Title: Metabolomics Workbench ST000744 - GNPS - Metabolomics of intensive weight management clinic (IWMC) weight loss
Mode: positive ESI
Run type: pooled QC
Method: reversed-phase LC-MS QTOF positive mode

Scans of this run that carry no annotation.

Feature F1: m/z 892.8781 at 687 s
264.2674 (4), 323.0880 (6), 547.3611 (5), 549.4834 (5), 575.3838 (8), 577.5306 (22), 591.5638 (30), 592.5547 (8), 593.5800 (99), 605.5421 (11), 605.5636 (5), 607.5518 (5), 619.5634 (7), 619.6020 (100), 621.6070 (25), 621.6334 (10), 647.6341 (15), 799.6396 (4), 810.5768 (15), 827.6483 (18), 827.6685 (14), 834.6195 (6), 857.6918 (18), 857.7441 (5), 875.7155 (10), 875.7485 (10), 875.8410 (42), 875.9429 (17)

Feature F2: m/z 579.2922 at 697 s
301.1408 (100), 579.2927 (18)

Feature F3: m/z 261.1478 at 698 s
88.1209 (5), 98.9748 (100), 99.9803 (27), 101.9503 (3), 140.0013 (27), 141.0021 (29), 142.0319 (3), 156.9891 (13), 158.9964 (27), 159.0259 (13), 159.0356 (10), 159.9099 (16), 159.9988 (22), 160.0332 (64), 177.9821 (10), 178.9654 (7), 200.0644 (33), 200.9358 (26), 200.9984 (15), 201.0633 (66), 219.9617 (4), 226.1399 (23), 242.9637 (16), 242.9786 (4), 244.1163 (8), 261.1487 (52)

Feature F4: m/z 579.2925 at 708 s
301.1405 (100), 579.2941 (20)

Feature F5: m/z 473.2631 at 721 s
59.0628 (11), 88.1143 (3), 301.1428 (5), 378.9179 (4), 413.2660 (63), 414.2734 (6), 415.2797 (3), 473.2667 (100)

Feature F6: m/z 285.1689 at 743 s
88.1115 (2), 100.0407 (2), 142.0827 (3), 155.0310 (19), 165.0020 (9), 173.0391 (5), 181.0132 (14), 183.9463 (2), 184.0950 (1), 189.1709 (2), 198.9277 (2), 199.0269 (3), 201.1260 (3), 201.1435 (2), 224.9443 (2), 224.9649 (1), 225.0041 (3), 225.0427 (2), 225.0574 (2), 226.9958 (42), 229.1051 (11), 240.9704 (2), 241.0679 (2), 266.9832 (1), 267.2012 (5), 268.1641 (2), 268.1946 (2), 285.1675 (100)
